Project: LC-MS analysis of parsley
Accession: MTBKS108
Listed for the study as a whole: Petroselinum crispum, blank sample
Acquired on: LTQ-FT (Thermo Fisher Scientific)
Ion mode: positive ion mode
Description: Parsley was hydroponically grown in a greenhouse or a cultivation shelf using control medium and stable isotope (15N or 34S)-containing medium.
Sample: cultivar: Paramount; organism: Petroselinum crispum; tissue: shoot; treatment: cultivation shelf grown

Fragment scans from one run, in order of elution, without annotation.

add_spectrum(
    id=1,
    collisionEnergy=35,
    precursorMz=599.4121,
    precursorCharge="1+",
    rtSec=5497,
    msms=[(209.2346, 0.08), (221.0756, 0.19), (227.1046, 0.04), (233.2812, 0.07), (239.2034, 0.04), (299.3035, 0.05), (359.3524, 0.04), (361.3609, 0.08), (367.3284, 0.04), (377.3958, 0.13), (379.2458, 0.05), (391.2406, 0.05), (401.2250, 0.07), (417.1553, 0.04), (486.1237, 0.04), (489.3204, 0.06), (493.2814, 0.04), (507.4333, 0.69), (541.5377, 0.10), (543.4945, 0.04), (563.4931, 0.16), (581.5325, 1.00)]
)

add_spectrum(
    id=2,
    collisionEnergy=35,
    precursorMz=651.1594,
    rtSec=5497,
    msms=[(271.0921, 1.00), (403.2757, 0.02), (433.0757, 0.05), (475.2091, 0.05), (501.1714, 0.04), (519.2111, 0.74), (565.2183, 0.05), (632.5220, 0.06)]
)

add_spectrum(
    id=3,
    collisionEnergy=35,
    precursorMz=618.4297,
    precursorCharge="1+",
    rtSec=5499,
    msms=[(221.2120, 0.23), (225.2480, 0.27), (233.2668, 0.24), (235.2917, 0.12), (255.2699, 0.28), (270.0422, 0.11), (299.3544, 0.24), (313.3009, 0.12), (348.3465, 0.14), (349.3331, 0.12), (360.2561, 0.16), (383.4644, 0.26), (401.4299, 0.12), (414.4207, 0.21), (490.4246, 0.17), (491.4515, 0.13), (564.5354, 0.11), (567.5284, 0.15), (582.3983, 1.00), (583.5235, 0.69), (600.4540, 0.78), (601.5090, 0.70)]
)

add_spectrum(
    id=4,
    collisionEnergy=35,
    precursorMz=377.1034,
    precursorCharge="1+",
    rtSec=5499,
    msms=[(107.0124, 0.03), (114.8900, 0.03), (131.0109, 0.10), (135.0600, 0.07), (145.1024, 0.05), (159.0450, 0.14), (163.0269, 0.75), (173.0508, 0.18), (187.0238, 0.19), (191.0092, 0.30), (199.0685, 1.00), (213.1032, 0.03), (215.0820, 0.04), (289.2309, 0.03), (317.0858, 0.03), (321.2137, 0.04), (327.2167, 0.10), (331.2411, 0.04), (341.1016, 0.03), (345.1894, 0.41), (349.1252, 0.55), (359.2154, 0.38)]
)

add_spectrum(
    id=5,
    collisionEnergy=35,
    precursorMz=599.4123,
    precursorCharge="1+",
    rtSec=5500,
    msms=[(203.2312, 0.07), (221.1460, 0.19), (233.2188, 0.05), (247.2975, 0.07), (281.3162, 0.06), (327.2675, 0.07), (329.2306, 0.06), (359.1873, 0.06), (377.3035, 0.07), (391.3680, 0.12), (407.8134, 0.07), (415.4554, 0.05), (441.0714, 0.08), (442.9934, 0.05), (499.5416, 0.05), (501.2875, 0.05), (505.1974, 0.05), (507.4682, 0.88), (525.5859, 0.06), (541.3384, 0.05), (563.5027, 0.13), (581.4999, 1.00)]
)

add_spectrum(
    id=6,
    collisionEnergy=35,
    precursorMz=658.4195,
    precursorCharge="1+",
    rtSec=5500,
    msms=[(278.0533, 0.04), (350.1664, 0.06), (405.6828, 0.06), (407.3298, 0.06), (419.2675, 0.04), (443.4464, 0.13), (447.4155, 0.05), (461.4602, 1.00), (479.4076, 0.25), (485.4960, 0.05), (514.2686, 0.08), (515.4734, 0.05), (516.4291, 0.05), (517.4564, 0.23), (524.6299, 0.05), (605.4019, 0.11), (612.0228, 0.15), (618.8016, 0.04), (623.6733, 0.14), (639.4864, 0.24), (640.3412, 0.32), (641.2429, 0.10)]
)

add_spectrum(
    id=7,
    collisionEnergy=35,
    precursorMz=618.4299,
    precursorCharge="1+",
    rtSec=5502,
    msms=[(197.0525, 0.16), (209.1080, 0.16), (221.1067, 0.27), (222.1408, 0.18), (233.1438, 0.34), (237.1821, 0.18), (238.1893, 0.15), (255.0149, 0.29), (270.1592, 0.21), (271.3080, 0.17), (299.3690, 0.16), (349.3481, 0.16), (383.4019, 0.16), (414.4720, 0.28), (490.5118, 0.16), (491.5158, 0.13), (565.3946, 0.15), (568.5563, 0.16), (582.4478, 0.62), (583.5517, 0.78), (600.4804, 0.65), (601.5009, 1.00)]
)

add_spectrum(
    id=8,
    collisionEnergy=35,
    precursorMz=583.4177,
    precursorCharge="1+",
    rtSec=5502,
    msms=[(207.1066, 0.04), (221.1414, 0.09), (235.1284, 0.06), (289.3295, 0.05), (345.3784, 0.06), (347.4056, 0.04), (349.3328, 0.05), (357.4280, 0.07), (375.3359, 0.10), (397.3188, 0.05), (403.3984, 0.04), (491.4586, 0.14), (499.5178, 0.04), (503.5643, 0.05), (523.1194, 0.07), (525.4891, 0.05), (527.4855, 0.04), (541.6274, 0.06), (547.4058, 0.14), (552.5189, 0.04), (564.8209, 0.29), (565.5115, 1.00)]
)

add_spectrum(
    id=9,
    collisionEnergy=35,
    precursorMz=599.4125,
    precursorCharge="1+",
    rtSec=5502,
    msms=[(179.1754, 0.05), (209.1718, 0.05), (221.1754, 0.16), (225.1363, 0.07), (233.2145, 0.05), (251.1742, 0.06), (263.2849, 0.06), (265.2706, 0.06), (287.3567, 0.06), (359.2903, 0.05), (377.3243, 0.16), (379.1663, 0.05), (391.2704, 0.11), (415.2634, 0.09), (423.3473, 0.09), (431.1862, 0.07), (441.3101, 0.07), (489.3831, 0.05), (493.4623, 0.09), (507.5213, 0.98), (563.5005, 0.24), (581.4735, 1.00)]
)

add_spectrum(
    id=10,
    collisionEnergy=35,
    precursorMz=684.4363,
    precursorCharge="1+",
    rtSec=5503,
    msms=[(255.2458, 0.04), (303.1348, 0.02), (307.3018, 0.07), (398.6650, 0.02), (469.6512, 0.04), (487.4682, 1.00), (505.2934, 0.41), (532.4398, 0.03), (585.9465, 0.03), (637.9409, 0.02), (639.2891, 0.02), (665.9588, 0.09), (666.8949, 0.04)]
)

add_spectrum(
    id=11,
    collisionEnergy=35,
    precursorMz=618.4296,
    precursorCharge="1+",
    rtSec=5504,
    msms=[(221.1327, 0.25), (225.2257, 0.17), (233.2107, 0.25), (234.1568, 0.16), (253.2522, 0.15), (255.2422, 0.19), (270.0284, 0.14), (271.2482, 0.15), (285.2831, 0.15), (287.3445, 0.18), (299.2919, 0.16), (347.3054, 0.14), (366.3287, 0.14), (383.3620, 0.19), (414.2082, 0.22), (415.3970, 0.17), (491.4691, 0.15), (568.4780, 0.22), (582.4815, 0.60), (583.5131, 1.00), (600.6992, 0.50), (601.4755, 0.65)]
)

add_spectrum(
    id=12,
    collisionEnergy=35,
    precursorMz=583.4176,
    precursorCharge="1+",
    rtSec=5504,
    msms=[(197.1309, 0.05), (209.1156, 0.04), (221.2047, 0.07), (225.1371, 0.08), (233.2047, 0.05), (251.1166, 0.04), (265.2464, 0.05), (301.2585, 0.04), (331.2869, 0.04), (349.3055, 0.06), (361.3256, 0.03), (375.3939, 0.06), (427.3840, 0.04), (483.3611, 0.09), (485.3888, 0.04), (491.4031, 0.20), (523.3925, 0.16), (524.5107, 0.06), (525.5387, 0.04), (533.3637, 0.06), (547.5406, 0.14), (565.4150, 1.00)]
)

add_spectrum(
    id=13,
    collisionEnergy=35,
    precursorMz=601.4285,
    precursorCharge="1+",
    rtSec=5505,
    msms=[(179.2096, 0.07), (191.0585, 0.08), (217.2393, 0.06), (223.0688, 0.09), (231.0532, 0.07), (237.1646, 0.08), (249.0637, 0.07), (251.1394, 0.11), (265.3317, 0.13), (267.3015, 0.08), (303.1053, 0.08), (375.2509, 0.06), (415.5050, 0.13), (483.3562, 0.07), (505.5512, 0.09), (508.5601, 0.10), (509.6008, 0.10), (543.8890, 0.07), (565.3499, 0.42), (582.7014, 0.18), (583.3939, 1.00), (584.0986, 0.12)]
)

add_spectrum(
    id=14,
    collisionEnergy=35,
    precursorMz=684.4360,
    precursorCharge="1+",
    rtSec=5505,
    msms=[(255.0084, 0.05), (304.1841, 0.02), (307.2574, 0.09), (395.4222, 0.03), (444.2497, 0.02), (469.4383, 0.02), (487.3963, 1.00), (504.6993, 0.10), (505.3464, 0.27), (510.7756, 0.03), (559.8870, 0.04), (592.4528, 0.02), (631.7429, 0.03), (635.3942, 0.02), (649.1884, 0.07), (650.7493, 0.02), (665.5648, 0.07), (666.6584, 0.12)]
)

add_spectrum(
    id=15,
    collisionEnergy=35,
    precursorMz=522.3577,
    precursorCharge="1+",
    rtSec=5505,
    msms=[(184.0739, 0.38), (185.0709, 0.07), (504.4669, 0.38), (505.4371, 1.00)]
)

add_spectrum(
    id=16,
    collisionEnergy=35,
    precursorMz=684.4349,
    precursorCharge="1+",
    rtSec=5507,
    msms=[(255.2048, 0.05), (473.5593, 0.03), (487.4124, 1.00), (504.5703, 0.07), (505.4142, 0.20), (617.2659, 0.02), (665.5368, 0.10), (666.4708, 0.06)]
)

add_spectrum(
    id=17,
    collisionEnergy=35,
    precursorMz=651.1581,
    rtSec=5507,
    msms=[(271.1684, 1.00), (433.2277, 0.05), (475.2469, 0.03), (519.1580, 0.67), (565.2144, 0.06), (632.3773, 0.03)]
)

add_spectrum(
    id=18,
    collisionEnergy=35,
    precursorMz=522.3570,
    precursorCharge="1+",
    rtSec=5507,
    msms=[(183.9947, 0.36), (185.0807, 0.06), (419.2891, 0.03), (504.4976, 0.33), (505.5091, 1.00)]
)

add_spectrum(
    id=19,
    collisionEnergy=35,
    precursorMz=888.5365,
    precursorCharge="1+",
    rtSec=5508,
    msms=[(443.1193, 0.11), (472.7425, 0.12), (526.4692, 0.15), (529.4662, 1.00), (543.6054, 0.13), (547.7639, 0.10), (637.5969, 0.12), (660.8785, 0.15), (673.7674, 0.35), (700.4964, 0.21), (707.4494, 0.11), (769.5242, 0.12), (771.1926, 0.14), (788.2521, 0.21), (813.1002, 0.17), (829.0644, 0.10), (841.3488, 0.12), (844.4680, 0.14), (847.5151, 0.10), (852.3830, 0.31), (869.4130, 0.34), (870.4827, 0.16)]
)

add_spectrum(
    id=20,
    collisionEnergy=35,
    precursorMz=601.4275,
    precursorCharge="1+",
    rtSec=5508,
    msms=[(209.0036, 0.07), (221.2392, 0.08), (261.9923, 0.07), (271.3300, 0.07), (361.2158, 0.05), (369.3248, 0.05), (374.3763, 0.05), (413.7902, 0.06), (414.4370, 0.07), (415.4278, 0.05), (425.1407, 0.05), (445.4574, 0.07), (469.6901, 0.06), (475.3764, 0.06), (503.8318, 0.07), (508.5711, 0.11), (509.4363, 0.18), (547.3500, 0.07), (565.4866, 0.25), (582.4053, 0.27), (583.5027, 1.00), (591.6085, 0.07)]
)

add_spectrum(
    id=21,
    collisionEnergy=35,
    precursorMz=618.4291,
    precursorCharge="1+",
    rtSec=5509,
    msms=[(209.1271, 0.07), (221.1739, 0.18), (223.2305, 0.12), (225.0810, 0.08), (233.2096, 0.15), (247.2079, 0.08), (270.2946, 0.13), (271.2263, 0.09), (289.2204, 0.10), (291.2445, 0.13), (360.4198, 0.08), (383.4013, 0.12), (399.2275, 0.10), (414.3239, 0.15), (457.5128, 0.10), (490.4260, 0.14), (549.4373, 0.12), (564.3528, 0.15), (567.5005, 0.33), (582.4677, 1.00), (599.7444, 0.30), (600.4771, 0.87)]
)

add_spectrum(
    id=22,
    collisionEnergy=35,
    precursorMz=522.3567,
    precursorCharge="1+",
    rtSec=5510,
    msms=[(184.0691, 0.39), (185.1048, 0.06), (504.4194, 0.40), (505.4233, 1.00)]
)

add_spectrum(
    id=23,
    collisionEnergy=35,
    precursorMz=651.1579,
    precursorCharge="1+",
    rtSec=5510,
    msms=[(271.0652, 1.00), (403.0942, 0.02), (433.1440, 0.05), (475.1691, 0.03), (519.1646, 0.70), (565.2389, 0.05), (633.2058, 0.03)]
)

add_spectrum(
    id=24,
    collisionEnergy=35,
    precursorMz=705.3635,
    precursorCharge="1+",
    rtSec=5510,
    msms=[(213.1527, 0.10), (262.1667, 0.11), (345.8718, 0.13), (383.3468, 0.08), (423.3932, 0.20), (428.2629, 0.08), (463.3387, 0.11), (507.2478, 0.76), (539.4832, 0.16), (588.5729, 0.13), (600.3458, 0.29), (601.1130, 0.14), (623.3036, 0.15), (631.4002, 0.15), (645.2817, 0.32), (648.2493, 0.13), (660.2662, 0.13), (669.3224, 0.20), (675.6812, 0.10), (686.4431, 1.00), (687.4903, 0.79), (688.6426, 0.14)]
)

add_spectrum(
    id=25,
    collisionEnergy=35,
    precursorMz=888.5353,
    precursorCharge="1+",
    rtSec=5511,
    msms=[(289.1697, 0.20), (354.4251, 0.17), (461.2505, 0.20), (523.4474, 0.18), (529.4360, 0.26), (548.9152, 0.20), (552.3655, 0.29), (561.6392, 0.17), (607.3270, 0.33), (660.6075, 0.29), (670.3609, 0.17), (691.4924, 0.27), (732.4922, 0.19), (761.9115, 0.17), (767.5891, 0.17), (774.9377, 0.17), (793.9489, 0.18), (832.3462, 0.23), (844.6849, 0.25), (853.3477, 0.21), (869.9754, 0.27), (870.6442, 1.00)]
)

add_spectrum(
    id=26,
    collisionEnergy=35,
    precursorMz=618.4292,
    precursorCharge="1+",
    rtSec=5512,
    msms=[(197.1094, 0.13), (221.2163, 0.21), (233.1351, 0.14), (255.1908, 0.18), (270.2458, 0.11), (271.2102, 0.08), (273.3290, 0.14), (289.3590, 0.11), (299.3329, 0.09), (360.4308, 0.09), (365.2770, 0.08), (383.3624, 0.11), (399.4042, 0.17), (401.0076, 0.10), (414.5060, 0.16), (429.4437, 0.09), (490.5311, 0.18), (564.5674, 0.08), (567.6041, 0.11), (582.5085, 1.00), (599.4711, 0.13), (600.4371, 0.86)]
)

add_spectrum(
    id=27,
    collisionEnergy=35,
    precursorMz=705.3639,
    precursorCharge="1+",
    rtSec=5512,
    msms=[(322.2881, 0.28), (351.4219, 0.13), (373.3029, 0.16), (390.1924, 0.12), (448.2648, 0.11), (457.1832, 0.13), (468.3419, 0.14), (469.3759, 0.13), (476.3603, 0.12), (497.8466, 0.14), (507.2310, 1.00), (535.6339, 0.12), (594.8962, 0.21), (627.1635, 0.21), (646.2354, 0.17), (668.4422, 0.13), (669.4343, 0.20), (675.9751, 0.20), (677.1044, 0.13), (687.0231, 0.36), (687.6782, 0.38), (690.3471, 0.16)]
)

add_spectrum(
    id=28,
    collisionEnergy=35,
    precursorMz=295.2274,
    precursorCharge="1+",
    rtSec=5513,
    msms=[(277.1949, 1.00)]
)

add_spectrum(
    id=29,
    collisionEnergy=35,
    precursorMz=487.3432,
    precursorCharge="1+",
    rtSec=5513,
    msms=[(145.1374, 0.13), (159.0694, 0.10), (162.9632, 0.11), (173.0587, 0.17), (181.0100, 0.10), (203.2450, 0.09), (215.1906, 0.20), (233.2831, 0.20), (255.1642, 0.22), (257.1181, 0.12), (265.2232, 0.12), (289.1374, 0.12), (307.2814, 0.18), (349.1385, 0.09), (367.2503, 0.09), (375.2938, 0.09), (377.4425, 0.53), (389.2802, 0.10), (395.4624, 1.00), (413.4489, 0.32), (431.3917, 0.24), (469.4070, 0.88)]
)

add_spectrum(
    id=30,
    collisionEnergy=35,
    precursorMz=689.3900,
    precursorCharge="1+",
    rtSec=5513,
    msms=[(439.3664, 0.24), (475.5162, 0.03), (491.3671, 1.00), (492.3753, 0.03), (670.8113, 0.02), (671.7001, 0.02)]
)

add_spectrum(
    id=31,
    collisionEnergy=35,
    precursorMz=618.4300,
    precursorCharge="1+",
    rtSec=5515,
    msms=[(221.0758, 0.17), (223.1633, 0.10), (225.1954, 0.09), (233.0269, 0.09), (249.2399, 0.07), (253.1937, 0.07), (255.3082, 0.16), (273.2841, 0.12), (277.2547, 0.07), (287.1783, 0.08), (289.2404, 0.09), (299.2291, 0.13), (322.3828, 0.08), (337.3622, 0.09), (364.3463, 0.08), (383.3234, 0.12), (414.3606, 0.11), (490.3988, 0.21), (567.3776, 0.18), (582.4900, 1.00), (599.8392, 0.34), (600.5601, 0.68)]
)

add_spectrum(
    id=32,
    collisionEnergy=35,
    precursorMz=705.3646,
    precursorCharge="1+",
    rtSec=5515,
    msms=[(202.9900, 0.15), (327.1398, 0.13), (355.3809, 0.17), (395.3550, 0.13), (455.1724, 0.22), (470.9911, 0.25), (507.3168, 0.77), (517.1948, 0.27), (537.2913, 0.13), (554.2497, 0.11), (567.3831, 0.17), (578.3707, 0.12), (580.1970, 0.11), (616.5817, 0.11), (620.1234, 0.11), (620.9581, 0.14), (655.1956, 0.20), (660.6234, 0.14), (686.5252, 1.00), (687.5953, 0.33), (688.5044, 0.11), (695.7010, 0.16)]
)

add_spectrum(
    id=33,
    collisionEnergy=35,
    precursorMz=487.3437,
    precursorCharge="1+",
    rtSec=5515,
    msms=[(145.0191, 0.11), (162.9626, 0.17), (170.9648, 0.07), (172.9671, 0.08), (181.1569, 0.10), (184.8595, 0.05), (213.1240, 0.10), (223.1599, 0.10), (289.2204, 0.10), (297.2197, 0.06), (307.1685, 0.10), (311.1365, 0.08), (375.3510, 0.21), (395.4423, 0.92), (413.4227, 0.25), (431.4530, 0.17), (443.4374, 0.07), (445.4447, 0.10), (451.5066, 0.12), (459.5633, 0.09), (469.4452, 1.00), (477.8523, 0.08)]
)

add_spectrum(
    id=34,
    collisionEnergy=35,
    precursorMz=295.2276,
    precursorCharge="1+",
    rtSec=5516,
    msms=[(277.2086, 1.00)]
)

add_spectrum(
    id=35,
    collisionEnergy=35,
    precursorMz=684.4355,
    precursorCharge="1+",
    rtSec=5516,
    msms=[(255.2116, 0.10), (277.2015, 0.10), (292.8802, 0.05), (311.3345, 0.06), (363.0407, 0.08), (383.0917, 0.07), (433.3925, 0.07), (482.1270, 0.05), (487.6810, 0.50), (488.5812, 1.00), (504.9123, 0.06), (505.6025, 0.22), (506.4274, 0.24), (508.5193, 0.06), (513.4964, 0.05), (530.3471, 0.05), (548.6367, 0.08), (554.7589, 0.05), (565.3485, 0.07), (635.7070, 0.07), (639.5070, 0.06), (667.4624, 0.49)]
)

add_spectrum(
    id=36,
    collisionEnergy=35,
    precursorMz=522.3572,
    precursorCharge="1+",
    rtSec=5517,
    msms=[(183.9830, 0.31), (504.4019, 1.00)]
)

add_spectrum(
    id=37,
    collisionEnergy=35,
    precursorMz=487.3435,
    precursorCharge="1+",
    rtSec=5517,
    msms=[(145.0709, 0.21), (173.1339, 0.17), (181.0891, 0.12), (185.1511, 0.06), (187.1854, 0.07), (209.1345, 0.07), (215.1991, 0.34), (237.2546, 0.10), (239.0936, 0.14), (257.2268, 0.07), (275.3059, 0.07), (309.2621, 0.08), (375.3159, 0.08), (377.4597, 0.44), (389.3931, 0.06), (395.4682, 1.00), (413.4264, 0.40), (415.3847, 0.08), (431.4294, 0.17), (451.4783, 0.14), (468.9533, 0.25), (469.5626, 0.59)]
)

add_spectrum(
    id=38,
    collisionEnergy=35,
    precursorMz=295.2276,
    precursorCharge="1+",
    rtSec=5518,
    msms=[(277.2024, 1.00)]
)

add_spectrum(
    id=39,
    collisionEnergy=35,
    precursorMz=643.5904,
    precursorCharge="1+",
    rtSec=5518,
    msms=[(275.0880, 0.15), (348.1971, 0.10), (351.3520, 0.09), (365.2069, 0.16), (379.3365, 0.10), (388.1561, 0.09), (408.9486, 0.17), (446.0027, 0.09), (449.9589, 0.17), (482.5056, 0.09), (491.7222, 0.11), (538.2167, 0.13), (539.2903, 0.13), (565.5062, 0.09), (569.5307, 0.09), (582.1000, 0.09), (589.5923, 0.10), (597.6404, 0.11), (599.2836, 0.23), (613.1766, 0.09), (619.8487, 0.12), (625.4681, 1.00)]
)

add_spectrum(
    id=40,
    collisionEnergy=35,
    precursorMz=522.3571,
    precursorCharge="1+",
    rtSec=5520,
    msms=[(183.9688, 0.33), (504.3887, 1.00)]
)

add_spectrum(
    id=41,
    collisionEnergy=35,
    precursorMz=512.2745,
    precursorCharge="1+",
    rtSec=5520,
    msms=[(200.9964, 0.14), (208.9652, 0.12), (229.2365, 0.13), (234.2370, 0.08), (241.1876, 0.13), (281.0159, 0.13), (316.3157, 0.19), (337.3491, 0.24), (363.7571, 0.10), (382.2531, 0.13), (389.3401, 0.35), (437.3995, 0.33), (451.4741, 0.16), (466.5537, 0.15), (477.4103, 0.17), (478.3025, 0.10), (493.7174, 0.84), (494.4849, 1.00)]
)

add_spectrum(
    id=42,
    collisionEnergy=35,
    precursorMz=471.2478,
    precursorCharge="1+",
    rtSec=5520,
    msms=[(176.9183, 0.11), (194.9542, 0.06), (214.1053, 0.02), (217.9525, 0.58), (257.9870, 0.03), (300.7975, 0.02), (397.2857, 0.03), (430.1393, 1.00), (446.0522, 0.02), (447.5399, 0.15), (452.5158, 0.02), (453.3695, 0.10)]
)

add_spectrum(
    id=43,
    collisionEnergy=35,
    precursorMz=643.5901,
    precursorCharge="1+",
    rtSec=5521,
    msms=[(281.1322, 0.07), (305.3369, 0.07), (339.1440, 0.08), (403.6506, 0.05), (408.8705, 0.07), (409.4774, 0.06), (485.2068, 0.06), (507.5263, 0.07), (531.3427, 0.05), (532.1727, 0.10), (544.4103, 0.10), (548.7922, 0.06), (555.4914, 0.17), (556.3515, 0.08), (583.2277, 0.16), (593.1609, 0.16), (597.1862, 0.19), (599.9130, 0.13), (607.3876, 0.16), (615.3467, 0.05), (625.3932, 1.00), (626.0997, 0.14)]
)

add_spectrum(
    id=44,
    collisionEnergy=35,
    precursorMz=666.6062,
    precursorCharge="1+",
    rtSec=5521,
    msms=[(283.2559, 0.25), (352.3734, 0.44), (385.3336, 0.19), (413.1152, 0.31), (441.2849, 0.22), (467.5447, 0.38), (473.2869, 0.27), (542.6040, 0.19), (568.5500, 0.36), (585.2860, 0.24), (606.5316, 0.22), (622.5007, 0.50), (627.5314, 0.24), (630.9782, 0.32), (633.5669, 0.25), (636.5479, 0.22), (638.7021, 0.41), (643.0728, 0.34), (648.2891, 1.00), (649.3989, 0.67), (650.1118, 0.47), (650.8876, 0.28)]
)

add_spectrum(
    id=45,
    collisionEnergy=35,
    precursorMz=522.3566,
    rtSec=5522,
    msms=[(183.9720, 0.30), (504.4296, 1.00)]
)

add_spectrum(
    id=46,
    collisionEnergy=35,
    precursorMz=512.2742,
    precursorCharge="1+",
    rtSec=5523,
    msms=[(367.0021, 0.45), (382.4578, 0.45), (428.2321, 0.42), (431.7573, 0.41), (434.4404, 0.37), (440.4166, 0.38), (452.2455, 0.47), (463.2750, 0.34), (470.4008, 0.23), (482.7792, 0.67), (489.3483, 1.00), (493.9769, 0.48), (503.3625, 0.37)]
)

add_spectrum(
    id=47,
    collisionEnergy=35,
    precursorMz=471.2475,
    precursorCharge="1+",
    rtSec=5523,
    msms=[(176.9318, 0.11), (217.9774, 0.48), (247.7498, 0.03), (340.8865, 0.03), (384.3979, 0.05), (389.1638, 0.02), (415.2036, 0.03), (430.1857, 1.00), (447.6974, 0.16)]
)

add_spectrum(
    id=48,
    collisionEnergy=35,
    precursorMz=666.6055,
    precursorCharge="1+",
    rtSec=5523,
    msms=[(239.1944, 0.17), (291.1773, 0.19), (381.3877, 0.19), (404.4425, 0.17), (443.2050, 0.21), (447.1248, 0.21), (448.6583, 0.15), (472.2957, 0.34), (474.5805, 0.21), (502.3988, 0.23), (533.4960, 0.21), (546.8043, 0.17), (578.1442, 0.22), (585.2332, 0.19), (613.8139, 0.46), (617.3678, 0.25), (621.2331, 0.52), (624.6075, 0.82), (643.1868, 1.00), (644.2798, 0.20), (648.3639, 0.91), (649.4612, 0.56)]
)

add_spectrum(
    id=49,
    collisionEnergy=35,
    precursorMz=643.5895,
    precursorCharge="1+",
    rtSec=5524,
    msms=[(248.8510, 0.05), (275.0085, 0.09), (296.2297, 0.06), (439.4015, 0.05), (445.9470, 0.07), (470.7368, 0.10), (529.5770, 0.06), (551.9661, 0.08), (567.6132, 0.14), (589.7592, 0.06), (592.9931, 0.09), (597.1761, 0.28), (600.6312, 0.06), (602.1463, 0.12), (604.3736, 0.05), (606.5934, 0.09), (616.9750, 0.06), (621.8420, 0.06), (622.9854, 0.05), (625.4530, 1.00), (634.1358, 0.12), (634.7740, 0.21)]
)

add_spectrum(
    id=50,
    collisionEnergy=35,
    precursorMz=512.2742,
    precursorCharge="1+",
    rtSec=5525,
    msms=[(219.2223, 0.14), (226.9657, 0.23), (230.0854, 0.19), (307.3837, 0.19), (333.2850, 0.14), (349.2709, 0.16), (368.3472, 0.13), (373.3325, 0.23), (378.3870, 0.26), (387.2324, 0.16), (410.1998, 0.13), (418.3068, 0.36), (419.4092, 0.17), (441.7203, 0.16), (454.2325, 0.19), (466.1063, 0.12), (469.9668, 0.19), (480.8400, 0.13), (482.3199, 0.33), (485.2804, 0.13), (494.1749, 1.00), (501.8826, 0.12)]
)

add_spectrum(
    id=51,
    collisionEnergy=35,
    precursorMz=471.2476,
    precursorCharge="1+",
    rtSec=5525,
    msms=[(149.0487, 0.03), (176.9678, 0.13), (195.0113, 0.03), (217.8844, 0.61), (234.1352, 0.04), (240.0963, 0.02), (261.7072, 0.03), (276.0811, 0.02), (384.1629, 0.04), (415.3960, 0.03), (425.3795, 0.08), (430.1335, 1.00), (446.9732, 0.06), (447.9308, 0.28), (452.4718, 0.03), (453.2874, 0.03)]
)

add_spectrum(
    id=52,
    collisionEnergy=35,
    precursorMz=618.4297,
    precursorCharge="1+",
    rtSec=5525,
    msms=[(221.1364, 0.30), (226.0342, 0.11), (233.1085, 0.20), (247.0302, 0.10), (255.0842, 0.13), (277.1283, 0.14), (287.1544, 0.19), (309.3319, 0.11), (335.0784, 0.09), (347.3948, 0.14), (348.7583, 0.14), (415.4658, 0.27), (427.3699, 0.13), (457.6526, 0.14), (477.0560, 0.19), (490.7413, 0.11), (491.5025, 0.16), (549.9628, 0.09), (572.8631, 0.11), (582.4975, 0.09), (583.5058, 0.93), (601.3279, 1.00)]
)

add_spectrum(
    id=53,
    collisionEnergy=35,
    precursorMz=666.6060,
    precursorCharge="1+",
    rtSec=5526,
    msms=[(398.0657, 0.12), (420.3669, 0.13), (436.4308, 0.12), (488.5948, 0.11), (494.6711, 0.11), (501.0050, 0.13), (503.0578, 0.11), (523.2248, 0.18), (539.8564, 0.11), (550.0121, 0.13), (574.5317, 0.18), (575.4481, 0.10), (576.4570, 0.17), (599.5993, 0.14), (600.3279, 0.09), (603.4221, 0.10), (617.5853, 0.13), (622.1339, 0.14), (630.1741, 0.21), (647.9737, 1.00), (648.6559, 0.67), (657.1682, 0.31)]
)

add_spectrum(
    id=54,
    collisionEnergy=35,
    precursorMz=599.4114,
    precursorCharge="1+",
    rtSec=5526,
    msms=[(189.0883, 0.07), (209.2470, 0.06), (221.1596, 0.30), (249.2632, 0.07), (251.2166, 0.06), (299.3018, 0.17), (369.2362, 0.08), (371.2377, 0.06), (377.3626, 0.16), (387.3112, 0.13), (391.2358, 0.13), (405.3462, 0.15), (419.4487, 0.07), (425.4835, 0.07), (427.4673, 0.06), (441.4172, 0.10), (489.3600, 0.13), (493.5547, 0.09), (507.3671, 1.00), (563.5010, 0.21), (576.5815, 0.10), (581.3337, 0.95)]
)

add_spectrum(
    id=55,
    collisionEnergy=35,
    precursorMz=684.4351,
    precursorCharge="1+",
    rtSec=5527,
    msms=[(297.8672, 0.12), (307.2653, 0.09), (335.1643, 0.08), (373.4196, 0.17), (435.4183, 0.13), (439.7014, 0.13), (445.3314, 0.10), (470.3260, 0.08), (487.4547, 1.00), (525.4666, 0.10), (538.3383, 0.24), (540.4907, 0.07), (552.3415, 0.15), (573.6115, 0.07), (586.8744, 0.08), (640.4472, 0.09), (649.3410, 0.40), (650.1537, 0.15), (651.2147, 0.12), (660.8600, 0.13), (665.2783, 0.18), (666.3194, 0.41)]
)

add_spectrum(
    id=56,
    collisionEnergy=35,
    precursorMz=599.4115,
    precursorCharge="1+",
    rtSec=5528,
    msms=[(203.0154, 0.05), (209.0649, 0.06), (221.1639, 0.26), (245.2316, 0.05), (335.3085, 0.06), (341.3442, 0.04), (365.2654, 0.05), (387.2988, 0.09), (391.4178, 0.10), (405.2616, 0.07), (419.3726, 0.06), (423.2408, 0.15), (427.3891, 0.09), (441.5295, 0.05), (487.6506, 0.05), (489.4969, 0.06), (507.5104, 1.00), (525.5231, 0.07), (553.2795, 0.06), (563.5024, 0.09), (568.2991, 0.05), (581.5130, 0.74)]
)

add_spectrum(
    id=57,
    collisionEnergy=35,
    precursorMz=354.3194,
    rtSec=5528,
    msms=[(256.2013, 0.03), (295.2758, 0.06), (313.2921, 1.00), (331.0367, 0.45), (336.3087, 0.15)]
)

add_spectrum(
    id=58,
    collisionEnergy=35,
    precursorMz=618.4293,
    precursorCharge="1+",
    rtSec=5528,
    msms=[(213.1931, 0.12), (286.3163, 0.11), (306.8951, 0.10), (309.2926, 0.12), (325.3920, 0.13), (353.2002, 0.12), (377.3289, 0.16), (382.6818, 0.15), (384.4432, 0.10), (395.0778, 0.13), (429.5287, 0.11), (447.6607, 0.18), (459.2824, 0.11), (461.5155, 0.12), (478.1249, 0.21), (520.6767, 0.11), (572.9057, 0.24), (582.4963, 0.21), (583.5356, 0.59), (587.5219, 0.10), (601.5578, 1.00), (602.2295, 0.20)]
)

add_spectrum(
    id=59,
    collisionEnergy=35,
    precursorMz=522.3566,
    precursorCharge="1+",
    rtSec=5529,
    msms=[(183.9623, 0.34), (185.0414, 0.12), (185.9408, 0.03), (505.4371, 1.00), (506.4246, 0.54)]
)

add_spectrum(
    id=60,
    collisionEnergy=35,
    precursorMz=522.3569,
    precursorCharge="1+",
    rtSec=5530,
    msms=[(183.9942, 0.47), (185.0041, 0.05), (504.4180, 0.74), (505.4448, 1.00)]
)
